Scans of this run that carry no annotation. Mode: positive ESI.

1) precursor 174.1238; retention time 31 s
174.1245 100
150.0161 22
153.9590 16
125.0571 13
132.0037 13
87.0426 11
125.0709 11
108.9878 10
109.9688 10
131.9344 9
152.0240 9
143.0853 9
155.0450 7

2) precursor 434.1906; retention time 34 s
434.1904 100
306.1259 9
169.1003 8
155.0071 6
272.1378 5
254.0761 5
122.1086 4
204.0684 4
211.1623 4
184.1123 4
392.1792 4
417.1723 4
140.0653 4
233.9897 4
127.1514 4
210.1519 4
170.1045 4
350.2227 4
428.0428 4
112.1094 3
125.9868 3
127.0889 3

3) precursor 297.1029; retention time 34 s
297.1026 100
122.0729 29
164.1245 16
131.0160 14
193.2019 12
236.0043 10
95.0905 10
83.0500 10
187.0116 10
271.1230 10
178.0562 9
294.0493 9
96.0538 9
233.1439 9
295.1534 8
119.0480 8
234.0779 8
254.9960 8
109.1018 7
236.1532 7
168.9309 6
194.9492 6

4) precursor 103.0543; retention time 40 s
103.0537 100
76.6959 6

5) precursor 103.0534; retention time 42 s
103.0544 100
84.0139 11

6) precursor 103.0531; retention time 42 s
103.0538 100
97.0090 7
95.0497 3

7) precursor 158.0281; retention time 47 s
158.0270 100
106.9918 19
114.0240 9
140.0546 9
116.9747 7
84.9519 7
140.0723 6
106.9737 6
97.0644 6
139.0745 5
79.0198 4
74.9057 4
133.9741 4
145.9396 4

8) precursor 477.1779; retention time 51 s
477.1720 100
276.0754 80
236.0789 21
200.0595 19
258.0662 19
347.1099 17
294.0858 16
276.0372 12
128.0058 10
184.0941 9
155.9946 8
429.9910 8
228.0632 7
254.1319 7
258.0316 7
362.1454 7
146.0126 7
264.7414 7
367.1519 7
253.0739 6
400.0289 6
411.1282 6

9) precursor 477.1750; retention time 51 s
276.0748 100
477.1766 92
258.0664 45
294.0880 37
218.0691 20
246.0634 13
368.0062 13
228.0594 13
236.0839 13
431.1941 12
283.8844 11
277.0826 11
349.9983 10
459.1539 10
411.1551 10
155.9972 10
289.0602 10
331.1768 10
385.0499 10
174.0092 9
399.2743 9
447.4735 9

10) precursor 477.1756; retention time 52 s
477.1746 100
276.0738 76
146.0164 22
228.0552 13
128.0008 13
294.0883 12
218.0718 10
200.0586 7
248.0750 5
258.0680 5
197.0264 5
237.0894 4
277.0746 4
385.0939 4
115.0358 4
89.0582 4
139.0043 4
222.0655 4
259.0695 4
220.0524 4
255.1291 4
183.9716 4

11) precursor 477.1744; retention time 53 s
477.1754 100
276.0766 94
128.0037 18
277.0792 12
85.0014 10
259.0749 10
294.0797 10
258.0623 9
459.1464 8
460.1683 8
212.1168 7
429.1133 7
207.0325 7
257.0034 7
156.0336 6
229.0620 6
277.0454 6
156.0001 6
276.0434 6
317.0569 6
412.1472 6
458.0114 6

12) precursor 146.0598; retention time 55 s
146.0583 100
128.0506 42
122.0160 15
114.0569 10
118.9417 10
127.9890 8
128.0748 8
129.0541 7

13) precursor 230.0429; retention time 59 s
230.0453 100
190.9635 27
125.0620 21
216.9446 15
106.0351 13

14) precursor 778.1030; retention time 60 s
157.0851 100
158.0816 24
159.0945 11
727.5693 10
547.0056 10
129.0478 9
246.9974 9
261.1009 9
655.4352 9
673.8568 9
534.6567 7
698.1541 7
412.0302 6
556.4600 6
399.3414 5
616.9401 5
705.8390 5

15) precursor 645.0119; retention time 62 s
513.7337 100
383.1400 69
449.4058 69
476.7538 61
506.9583 54
348.0549 52
521.0379 46
207.0586 44
456.9905 44
577.4939 44
632.6456 44
602.9047 41
138.0591 39
626.1983 39
640.4542 39
252.8741 37
446.0254 37
410.1056 31
493.2149 31
579.8533 30

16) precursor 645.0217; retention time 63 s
645.0135 100
398.9415 67
328.0554 60
358.8479 59
438.8429 59
502.3423 59
602.0487 57
513.4129 55
215.1297 52
444.9727 52
409.0542 50
496.1430 48
217.0023 43
481.1703 40
246.8918 38
378.7673 36
544.9255 36
199.0795 34
231.0577 34
266.9524 34
396.4277 34
523.9792 33

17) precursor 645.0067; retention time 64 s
645.0145 100
438.9999 78
608.2186 61
251.0890 54
622.0542 49
322.0061 46
83.0215 44
460.8467 44
626.9213 44
559.8630 42
515.1859 39
602.0120 36
523.6920 34
548.9279 32
434.0187 31
541.3918 31
556.0230 31
459.9823 29

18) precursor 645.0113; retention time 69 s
645.0113 100
511.9266 70
555.0740 62
542.8464 54
154.0883 48
331.0545 48
584.7989 46
101.0699 44
366.0765 42
602.8896 42
271.0860 40
286.1491 40
497.0092 36
574.9565 36
541.9904 34
565.7349 34
562.0263 32

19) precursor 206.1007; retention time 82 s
188.0708 100
146.0611 31
118.0661 9
144.0774 9
189.0668 8
130.0661 7
132.0815 4
136.9327 4
98.9702 4
147.0572 4
144.0420 4
145.0831 4
176.9208 3
195.0004 3
117.0586 3
173.0488 3
171.1146 2
176.9377 2
170.0597 2

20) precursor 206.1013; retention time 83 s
188.0708 100
118.0651 24
146.0627 23
159.0895 11
189.0750 11
170.0596 8
132.0785 7
187.9792 6
133.9835 6
144.0825 4
187.9209 4
146.0930 4
171.0610 4
133.0850 4
148.0696 3
142.0610 3
123.1204 3
188.0272 3
200.9851 3
147.0646 2
149.1316 2
189.0449 2

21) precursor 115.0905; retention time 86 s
96.0800 100
115.0943 78
90.9470 23

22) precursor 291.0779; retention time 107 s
289.0881 100
289.0534 11
221.0680 9
133.0120 8
231.0843 7
162.9113 6
231.9959 6
177.0440 5
222.9089 5
263.8254 5
245.0554 5
159.0308 5
130.8930 4
137.0464 4
171.0312 4
189.0436 4
233.0695 4
184.8609 4
231.0659 4
205.0180 4
227.2005 4
249.0430 4

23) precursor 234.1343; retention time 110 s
234.1355 100
198.1126 35
90.0561 34
217.1150 14
216.1171 13
207.1268 13
211.9968 11
127.0779 10
99.9876 10
180.1057 9
126.1303 9
100.0193 8
138.0892 8
201.0325 8
207.0505 7
211.9304 6
160.0084 5

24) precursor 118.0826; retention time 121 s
118.0851 100
117.0671 21
118.0540 11
117.9620 10

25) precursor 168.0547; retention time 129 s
168.0548 100
139.0540 14
84.9633 14
126.0429 14
113.0370 13
148.0554 13
79.0524 10
125.9835 9
117.0429 8
143.9970 7
123.0441 7
123.0907 6
133.0146 6
118.9981 6
122.0419 6
126.9901 6
150.0373 5
151.0992 5
120.9789 5
102.9691 4
120.0775 4

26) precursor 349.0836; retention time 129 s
349.0811 100
291.0729 19
177.0488 15
307.0689 13
221.0701 12
239.0886 12
159.0348 10
235.0518 10
227.1656 9
347.1486 8
294.0645 8
287.9771 8
205.0688 7
279.9956 7
284.1080 7
189.0439 7
249.0360 7
100.9724 7
305.0975 7
195.0541 6
204.0586 6
218.0251 6

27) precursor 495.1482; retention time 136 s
495.1475 100
375.1947 17
316.1326 11
335.0201 11
247.0833 11
349.1890 10
370.1071 10
337.0999 10
415.0894 9
450.9618 9
133.0668 8
209.1020 8
471.1354 8
98.9775 8
290.9965 8
493.1897 8
151.0328 8
283.1238 8
219.1048 8
331.0383 8
361.8921 8
473.0607 8

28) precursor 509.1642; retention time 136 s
509.1637 100
505.9551 10
415.1790 9
211.0587 8
287.1453 8
507.4150 8
370.7959 8
195.0643 7
120.0801 7
242.9216 7
258.9254 7
331.0942 7
464.9975 7
325.1413 6
175.1124 6
283.0973 6
321.0196 6
322.0573 6
347.0886 6
242.0756 6
258.9990 6
435.2238 5

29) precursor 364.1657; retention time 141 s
364.1655 100
305.1574 82

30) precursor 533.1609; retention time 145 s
437.2375 100
438.2382 28
531.2110 23
533.1606 16
454.2123 14
531.2780 11
133.0672 11
207.0547 10
174.0912 9
373.0102 9
203.0395 8
247.1018 8
186.0407 8
514.2789 7
167.1006 7
186.9998 7
235.9687 7
303.0154 7
305.0810 7
335.0688 7
417.1581 7
452.0916 7

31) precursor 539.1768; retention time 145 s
539.1747 100
377.1413 22
537.2603 16
439.2440 12
461.7053 12
533.0665 11
167.0180 11
503.2274 10
509.7946 10
329.6893 9
153.0712 9
163.0462 8
511.2266 8
283.0378 8
307.0734 8
405.7194 8
520.2665 8
213.1105 8
379.2063 8
114.0628 7
142.9346 7
245.1263 7

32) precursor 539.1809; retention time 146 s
539.1779 100
475.1468 16
437.2337 15
166.9807 13
379.1553 10
419.2227 10
436.1026 9
441.1942 9
165.0215 8
374.1791 8
397.1291 8
419.2522 8
136.0413 8
439.2021 7
449.2257 7
289.1448 7
377.1500 7
247.0718 7
363.1724 7
137.0762 7
142.9382 7
315.1649 7

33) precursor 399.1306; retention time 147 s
399.1259 100
164.0166 9
226.9438 9
158.0874 9
319.0702 9
111.0435 8
380.2329 8
279.0954 8
331.9680 8
396.2139 8
160.1028 8
128.0907 8
283.1690 8
243.0951 7
339.2278 7
268.1247 7
95.0475 7
200.0674 7
246.9194 7
271.0339 7
373.1370 7
383.0944 7

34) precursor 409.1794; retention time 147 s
407.1909 100
261.0461 78
153.1494 54
156.0191 46
393.1010 45
144.0677 42
390.2543 41
91.0566 40
189.1596 38
250.0115 36
157.0971 35
163.0312 33
177.1325 33
233.0785 33
344.9971 33
378.9793 33
304.0708 32
349.2329 32
140.0177 31
159.1403 31
221.0472 31
330.0411 31

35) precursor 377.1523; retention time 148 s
243.0876 100
172.0865 15
244.0905 8
216.0770 8
173.0914 5
217.0814 5
99.0436 4
198.0632 4
359.1352 4
190.0965 3
170.0716 3
200.0826 3
319.1465 3
316.1377 2
190.0763 2
358.0855 2

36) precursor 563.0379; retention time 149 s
293.0148 100
294.0176 13
295.0062 12
293.1003 7
271.0381 7
311.0275 6
496.2573 4
363.0106 3
156.0076 3
117.0699 2
293.3624 2

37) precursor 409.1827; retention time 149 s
407.1892 100
409.1866 13
349.1841 11

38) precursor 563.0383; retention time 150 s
293.0113 100
481.2647 20
294.0238 18
293.0993 11
295.0102 8
119.0809 6
158.9366 6
183.0239 6
207.0622 6
294.0796 6
328.1808 6
482.2565 6
157.1022 6
506.0912 6
215.1203 5
527.3206 5
311.1252 5
312.0371 5
156.0154 5
223.0413 5
239.1265 5
327.9069 5

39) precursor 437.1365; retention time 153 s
437.1354 100
379.1273 19
435.2108 14
177.1575 13
297.0766 10
435.1746 10
134.0916 10
318.0059 10
374.9471 10
249.0659 9
225.0853 9
277.0943 9
350.8896 9
259.0914 8
253.0511 8
293.0619 8
347.6747 8
269.0814 7
309.0830 7
332.8698 7
184.9866 7
331.0508 7

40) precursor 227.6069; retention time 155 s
205.0922 100
183.0796 71
161.0649 61
207.0549 57
145.0185 40
163.0275 39
148.0593 29
189.0412 15
225.0616 14
117.0409 12
174.0717 11
223.0460 11
128.9534 11
161.0128 10
198.0932 10
181.0635 8
174.0537 8
206.0898 8
151.0232 7
124.9886 7
183.0026 7
191.0427 6

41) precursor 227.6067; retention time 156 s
205.0915 100
161.0641 40
183.0784 34
207.0524 26
163.0278 20
189.0415 17
139.0516 13
145.0164 11
89.0575 9
206.0999 9
147.1250 7
81.0735 7
115.0099 6
199.0544 6
221.9411 6
100.9951 6
211.1392 6
225.0642 6
126.0421 5
147.0553 5
113.0353 5
164.0401 5

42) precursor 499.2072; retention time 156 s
453.1986 100
497.2524 27
277.0951 23
455.2097 23
454.2055 21
251.0806 19
145.0169 13
303.1163 12
233.0729 12
321.1173 10
496.2592 10
303.1717 8
409.1717 8
159.1205 8
453.1559 8
470.2144 8
207.0534 7
270.1094 7
313.1786 7
373.1710 7
480.2693 7
492.1373 7

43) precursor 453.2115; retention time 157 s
451.2155 100
393.2095 15
453.2122 9

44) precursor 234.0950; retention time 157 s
234.0957 100
205.0910 17
139.0511 16
161.0626 16
152.0615 13
213.0056 8
217.1308 8
145.0176 8
217.0827 8
177.0470 7
126.0460 7
89.0632 7
203.0807 6
117.0412 6
146.0415 6
159.1232 6
185.0818 6
229.9995 6
148.0403 6
115.0062 5
225.0853 5
140.0491 5

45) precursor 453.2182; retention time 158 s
451.2152 100
393.2096 15
453.2188 7
394.2125 2

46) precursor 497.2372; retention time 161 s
497.2353 100
355.9512 4
495.2359 4
375.0912 4
223.0302 4
302.9444 4
169.0145 3
181.0964 3
204.9752 3
245.0620 3
458.8430 3
216.0614 3
221.0326 3
355.2216 3
80.9466 3
340.0511 2
284.0729 2
358.1523 2
382.2274 2
440.1836 2
351.1329 2
351.9955 2

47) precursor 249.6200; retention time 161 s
227.1038 100
205.0903 59
183.0777 50
207.0542 40
163.0272 31
189.0435 29
161.0650 28
233.0706 26
196.0877 24
174.0836 18
228.1043 15
139.0520 12
162.0681 12
105.0702 10
181.0336 9
125.0390 9
184.0777 8
124.9811 8
149.0360 7
231.1304 7
137.0098 7
225.0618 7

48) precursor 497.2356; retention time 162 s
497.2367 100
495.2399 14
437.2367 3
295.0824 2
119.0868 2
169.0618 2
324.2712 2
319.3570 2
444.1749 2
177.1141 2
261.1104 2
281.2022 1
213.0466 1
411.2070 1
291.0929 1
355.1460 1
344.0028 1
164.9604 1
255.1328 1
256.1028 1
289.1297 1
301.9994 1

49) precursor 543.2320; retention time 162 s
497.2257 100
541.2864 14
251.0794 12
498.2220 12
207.0531 11
365.1475 11
482.2520 9
208.0560 7
453.1982 7
128.9987 6
233.0745 6
277.1015 6
526.2803 6
262.2865 5
453.1820 5
437.6722 5
469.0966 5
189.0394 5
274.1108 5
225.0650 4
259.2166 4
493.0234 4

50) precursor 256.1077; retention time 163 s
256.1095 100
161.0644 41
205.0887 37
207.0480 27
146.0418 21
183.0808 20
159.0036 13
131.0849 11
151.1052 10
227.1059 10
113.0376 10
155.0442 9
193.9834 9
159.0813 9
196.0812 9
133.0834 8
251.0827 8
101.0622 8
233.0472 8
119.0060 7
223.0283 7
156.0902 7

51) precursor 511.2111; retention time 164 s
509.2200 100
511.2172 20
451.2145 13
393.2117 10
452.2186 8
509.1504 3
361.1462 3
394.2148 3
275.0835 3
321.1278 3
339.0173 3
359.1069 3
508.2650 3

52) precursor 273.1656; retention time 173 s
273.1663 100
80.0574 10
102.0670 6
267.0566 5
153.0432 4
214.9856 4
221.1375 4
183.0791 4
179.1078 4
217.0746 4
146.0973 3
172.9979 3
176.7929 3
89.0603 3
93.0714 3
191.0394 3
129.1003 2
227.1360 2
247.0219 2

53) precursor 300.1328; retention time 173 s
300.1364 100
227.1086 29
159.1180 28
196.0904 25
174.0700 22
138.0334 19
89.0616 17
283.1086 16
292.0594 16
161.0685 16
146.1536 15
203.1406 15
151.0416 14
279.1254 14
164.0940 13
158.9493 12
103.0383 12
228.9219 11
239.1531 11
127.0060 10
138.1571 10
240.1751 10

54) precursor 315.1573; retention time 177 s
315.1584 100
251.0830 15
293.1508 11
233.0747 8
145.0161 8
163.0297 8
133.0849 7
144.0794 6
166.0909 6
277.0939 6
89.0586 6
177.1122 6
271.1325 4
139.0545 4
189.0425 4
196.0875 4
207.0541 3
218.1007 3
126.0433 3
307.1741 3
232.1306 3
313.1879 3

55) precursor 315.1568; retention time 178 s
315.1564 100
89.0588 19
189.0425 13
183.0796 12
86.0986 11
210.1104 10
293.1441 9
295.1464 9
313.1670 9
207.0589 7
252.1567 6
177.1139 6
205.0885 6
126.0531 6
193.0547 5
232.1296 5
133.0779 5
80.0548 5
202.1811 5
251.0874 5
270.2029 5
217.0927 5

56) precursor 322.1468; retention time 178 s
322.1479 100
177.0455 23
251.0814 19
247.1022 18
203.0780 17
183.0752 16
136.0706 15
271.1312 15
182.0755 15
113.1050 14
189.0443 14
133.0813 11
280.0948 11
239.0772 11
163.0337 10
207.0545 10
225.0875 10
137.0330 9
81.0677 9
102.0671 9
137.0640 9
87.0438 9

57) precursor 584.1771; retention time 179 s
495.1301 100
165.0182 38
496.1328 18
162.0712 16
137.0590 13
477.1183 13
139.0405 13
163.0758 13
151.0731 10
269.0827 10
327.0907 10
431.1180 9
497.1391 9
350.1932 8
271.0513 8
447.1093 8
478.1246 7
477.0494 7
369.0914 7
453.0863 7
509.1522 7
576.2036 7

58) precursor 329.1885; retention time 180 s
133.0843 100
89.0606 98
166.0900 62
177.1111 24
173.0799 24
327.2145 22
144.0792 21
177.0636 19
131.0688 18
318.7062 17
120.0821 16
181.0593 15
309.1414 15
309.1796 15
282.1569 14
171.2003 13
311.0976 13
107.0734 12
168.0549 12
174.0672 12
311.1773 12
271.1930 11

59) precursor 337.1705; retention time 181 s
337.1708 100
89.0599 37
315.1573 19
133.0853 19
166.0904 16
177.1137 14
144.0785 11
188.1044 11
207.0523 11
329.1856 10
277.0959 9
318.1927 8
251.0784 6
189.0431 6
329.6906 5
218.0992 5
221.1391 5
227.1066 5
145.0184 5
240.1141 4
233.0658 4
232.1303 4

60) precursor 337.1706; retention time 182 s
337.1710 100
89.0599 37
315.1587 33
166.0905 32
133.0870 25
188.1008 14
233.0737 13
177.1145 13
232.1309 11
144.0746 10
277.0919 10
145.0154 7
189.0425 7
221.1351 7
207.0530 6
318.1921 6
329.6922 6
164.1054 5
329.1639 5
329.1877 5
265.1671 5
210.1152 5

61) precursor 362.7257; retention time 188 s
133.0869 100
89.0597 97
177.1127 66
155.0986 33
124.0815 25
102.0678 16
80.0540 13
90.0628 12
199.1238 8
134.0892 8
146.0948 8
164.1084 8
111.0739 8
221.1384 6
87.0452 4
362.7254 3
142.0940 3
207.9108 3
283.1753 3
281.0810 2
115.0807 2
287.1773 2

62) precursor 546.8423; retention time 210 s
133.0865 100
89.0590 82
177.1126 40
221.1390 33
243.1537 22
546.8408 13
265.1657 13
538.3330 12
155.0982 12
199.1262 12
87.0430 12
103.0402 9
188.1008 8
353.2156 8
239.1519 7
124.0800 7
131.0723 7
538.8214 6
210.1141 6
545.2877 6
80.0544 6
90.0629 6

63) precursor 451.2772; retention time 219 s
89.0590 100
133.0866 99
177.1119 61
144.0755 34
166.0914 31
199.1245 24
134.0888 22
124.0803 20
102.0681 20
232.1290 20
155.0985 18
221.1371 17
146.0943 17
87.0423 17
80.0557 16
188.1023 16
254.1457 15
243.1536 14
210.1132 12
265.1647 10
271.1290 8
239.1464 8

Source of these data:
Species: Homo sapiens
Instrument: maXis impact HD
Method: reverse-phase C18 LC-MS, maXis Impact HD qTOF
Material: stool (fecal swab)
Extract: 90% ethanol-water
Study: American Gut Phase 1 - Metabolomics
Keywords: human, stool, fecal, metabolome
